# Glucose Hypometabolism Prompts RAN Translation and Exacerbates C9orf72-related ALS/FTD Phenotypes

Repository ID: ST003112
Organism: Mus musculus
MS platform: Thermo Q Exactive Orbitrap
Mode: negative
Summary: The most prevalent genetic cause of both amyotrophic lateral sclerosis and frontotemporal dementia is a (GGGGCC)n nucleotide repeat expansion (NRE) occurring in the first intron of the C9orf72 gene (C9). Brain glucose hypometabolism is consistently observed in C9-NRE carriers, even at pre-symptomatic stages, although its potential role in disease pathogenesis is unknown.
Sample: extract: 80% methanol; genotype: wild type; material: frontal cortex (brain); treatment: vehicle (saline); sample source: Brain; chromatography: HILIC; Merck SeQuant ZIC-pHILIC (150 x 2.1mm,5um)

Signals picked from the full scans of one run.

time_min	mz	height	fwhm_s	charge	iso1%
10.85	329.015	3.7e4	19	-	-
10.85	300.039	3.7e4	13	-	-
10.85	614.044	2.6e4	7	-	-
10.85	139.999	2.5e4	13	-	-
10.87	876.184	1.8e5	11	1	40
10.87	86.516	1.4e5	11	-	-
10.87	77.016	1.2e5	10	-	-
10.87	122.985	1.0e5	11	-	-
10.87	444.033	9.3e4	11	-	-
10.87	118.969	7.7e4	19	-	-
10.87	587.080	6.6e4	12	-	-
10.87	401.101	6.6e4	8	-	-
10.87	78.958	6.5e4	11	-	-
10.87	77.015	5.7e4	10	-	-
10.87	372.051	5.1e4	11	-	-
10.87	78.957	4.7e4	12	-	-
10.87	125.001	4.0e4	14	-	-
10.87	567.095	3.8e4	7	-	-
10.87	210.991	3.1e4	8	-	-
10.87	142.014	3.1e4	11	-	-
10.89	537.098	5.7e4	10	-	-
10.89	748.164	4.8e4	6	-	-
10.89	387.078	4.0e4	7	-	-
10.89	402.060	3.9e4	13	-	-
10.89	898.166	3.8e4	7	-	-
10.89	171.020	3.8e4	43	-	-
10.89	109.029	2.8e4	20	-	-
10.89	286.060	2.7e4	11	-	-
10.91	305.045	2.3e5	23	-	-
10.91	379.015	1.4e5	16	-	-
10.91	346.084	1.1e5	10	-	-
10.91	299.024	1.0e5	11	-	-
10.91	542.114	9.3e4	8	-	-
10.91	345.890	9.3e4	11	-	-
10.91	78.959	9.2e4	12	-	-
10.91	216.013	9.0e4	17	-	-
10.91	399.041	5.6e4	12	-	-
10.91	596.118	4.9e4	5	-	-
10.91	215.993	4.4e4	46	-	-
10.91	96.972	3.9e4	14	-	-
10.91	712.187	3.7e4	10	-	-
10.93	249.055	1.6e5	12	-	-
10.93	149.024	4.4e4	42	-	-
10.93	419.988	3.4e4	12	-	-
10.93	128.040	3.4e4	13	-	-
10.93	425.146	3.4e4	10	-	-
10.93	125.044	2.8e4	18	-	-
10.93	391.021	2.2e4	18	-	-
10.95	401.057	2.2e5	18	-	-
10.95	228.064	5.3e4	14	-	-
10.95	139.015	5.1e4	58	-	-
10.95	245.078	4.9e4	11	-	-
10.95	268.930	4.9e4	11	-	-
10.95	171.077	3.2e4	13	-	-
10.95	155.035	2.9e4	16	-	-
10.95	321.046	2.8e4	10	-	-
10.95	264.054	2.6e4	7	-	-
10.97	252.935	2.1e5	14	-	-
10.97	230.067	1.6e5	11	-	-
10.97	334.126	1.5e5	11	-	-
10.97	230.114	8.6e4	11	-	-
10.97	836.205	6.8e4	8	-	-
10.97	294.029	5.8e4	14	-	-
10.97	270.928	4.9e4	11	-	-
10.97	377.001	4.7e4	10	-	-
10.97	112.015	3.8e4	13	-	-
10.97	139.051	3.3e4	19	-	-
10.97	108.045	3.1e4	19	-	-
10.97	72.573	2.7e4	10	-	-
10.97	371.975	2.1e4	6	-	-
10.97	117.075	2.0e4	14	-	-
10.97	215.056	1.9e4	13	-	-
10.97	194.906	1.9e4	10	-	-
10.99	254.933	2.2e5	17	-	-
10.99	428.058	1.2e5	13	-	-
10.99	154.027	1.0e5	12	-	-
10.99	675.121	9.6e4	10	1	28
10.99	72.574	5.3e4	8	-	-
10.99	178.815	4.2e4	8	-	-
10.99	167.046	3.2e4	6	-	-
10.99	128.046	2.3e4	12	-	-
10.99	174.829	2.3e4	6	-	-
11.01	146.046	2.3e5	7	-	-
11.01	78.919	1.4e5	16	-	-
11.01	271.960	1.4e5	13	-	-
11.01	269.962	1.4e5	14	-	-
11.01	254.882	1.3e5	12	-	-
11.01	127.004	6.1e4	22	-	-
11.01	256.991	3.9e4	16	-	-
11.01	364.035	3.6e4	10	-	-
11.01	176.817	3.4e4	6	-	-
11.01	389.996	2.8e4	5	-	-
11.01	243.077	1.8e4	11	-	-
11.03	496.088	1.8e5	11	-	-
11.03	252.884	1.2e5	12	-	-
11.03	796.226	9.6e4	11	-	-
11.03	378.097	4.9e4	10	-	-
11.03	166.051	4.6e4	21	-	-
11.03	217.083	3.6e4	7	-	-
11.03	254.078	3.4e4	11	-	-
11.03	159.030	3.1e4	49	-	-
11.03	369.986	3.0e4	10	-	-
11.03	138.987	2.7e4	8	-	-
11.03	982.204	2.6e4	7	-	-
11.03	232.924	2.6e4	8	-	-
11.03	148.044	2.5e4	12	-	-
11.03	203.056	2.4e4	7	-	-
11.03	139.040	2.4e4	12	-	-
11.05	272.089	2.7e5	12	1	14
11.05	489.142	2.5e5	11	1	18
11.05	76.521	1.7e5	12	-	-
11.05	431.091	1.4e5	16	1	18
11.05	288.066	1.2e5	13	-	-
11.05	344.033	5.3e4	10	-	-
11.05	169.098	5.0e4	55	-	-
11.05	142.917	4.8e4	12	-	-
11.05	960.223	4.0e4	8	-	-
11.05	312.937	3.7e4	10	-	-
11.05	214.783	3.0e4	6	-	-
11.05	347.025	2.5e4	13	-	-
11.05	382.135	2.5e4	7	-	-
11.05	263.035	2.2e4	10	-	-
11.07	498.103	2.5e5	11	1	21
11.07	173.045	6.2e4	17	-	-
11.07	920.243	5.4e4	7	-	-
11.07	516.113	5.4e4	11	-	-
11.07	942.225	4.8e4	4	-	-
11.07	171.139	3.8e4	49	-	-
11.07	333.049	3.7e4	11	-	-
11.07	318.077	3.5e4	5	-	-
11.07	356.059	3.4e4	12	-	-
11.07	257.175	3.2e4	19	-	-
11.07	159.102	2.7e4	13	-	-
11.09	80.917	1.4e5	14	-	-
11.09	324.093	5.1e4	8	-	-
11.09	143.046	4.6e4	15	-	-
11.09	367.989	4.3e4	12	-	-
11.09	173.957	3.9e4	5	-	-
11.09	92.975	3.2e4	8	-	-
11.09	119.039	3.1e4	23	-	-
11.09	305.345	2.8e4	7	-	-
11.09	306.815	2.3e4	6	-	-
11.09	87.045	2.3e4	16	-	-
11.09	119.000	2.3e4	12	-	-
11.09	172.061	2.1e4	12	-	-
11.09	271.105	1.8e4	8	-	-
11.11	635.142	2.5e5	13	1	26
11.11	151.040	7.4e4	22	-	-
11.11	125.899	6.5e4	14	-	-
11.11	306.223	6.4e4	10	-	-
11.11	175.061	3.6e4	7	-	-
11.11	167.035	3.5e4	14	-	-
11.11	166.022	2.7e4	8	-	-
11.13	123.902	2.4e5	59	-	-
11.13	211.001	1.6e5	14	-	-
11.13	481.100	1.5e5	7	-	-
11.13	232.979	7.4e4	16	-	-
11.13	299.038	6.4e4	10	-	-
11.13	193.014	5.5e4	31	-	-
11.13	89.027	4.5e4	13	-	-
11.13	497.092	4.2e4	14	-	-
11.13	320.011	4.2e4	5	-	-
11.13	113.061	2.6e4	11	-	-
11.15	122.025	1.6e5	27	-	-
11.15	94.030	5.4e4	14	-	-
11.15	212.998	5.1e4	6	-	-
11.15	657.124	5.0e4	11	-	-
11.15	337.089	4.6e4	9	-	-
11.17	356.975	2.4e5	7	-	-
11.17	475.111	1.5e5	8	-	-
11.17	493.108	8.4e4	12	-	-
11.17	280.103	6.9e4	9	-	-
11.17	490.094	5.5e4	8	-	-
11.17	147.020	4.9e4	19	-	-
11.19	188.056	9.9e4	8	-	-
11.19	376.040	9.8e4	18	-	-
11.21	320.062	2.3e5	11	-	-
11.21	329.112	1.4e5	11	-	-
11.21	374.053	9.6e4	9	-	-
11.21	357.027	8.9e4	8	-	-
11.21	337.063	8.4e4	8	-	-
11.21	244.023	8.4e4	12	-	-
11.21	165.066	6.4e4	9	-	-
11.23	330.064	2.6e5	8	-	-
11.23	71.014	2.5e5	7	-	-
11.23	178.032	2.3e5	16	-	-
11.23	145.805	1.8e5	8	-	-
11.23	146.289	1.8e5	6	-	-
11.23	522.087	1.7e5	15	-	-
11.23	278.002	8.8e4	14	-	-
11.23	258.061	4.1e4	6	-	-
11.23	234.034	4.1e4	12	-	-
11.23	129.017	3.5e4	11	-	-
11.25	293.099	2.1e5	9	-	-
11.25	174.999	1.7e5	14	-	-
11.25	201.021	1.2e5	15	-	-
11.25	86.000	3.2e4	14	-	-
11.27	234.991	2.6e5	21	-	-
11.27	331.055	1.1e5	8	-	-
11.27	317.057	9.7e4	7	-	-
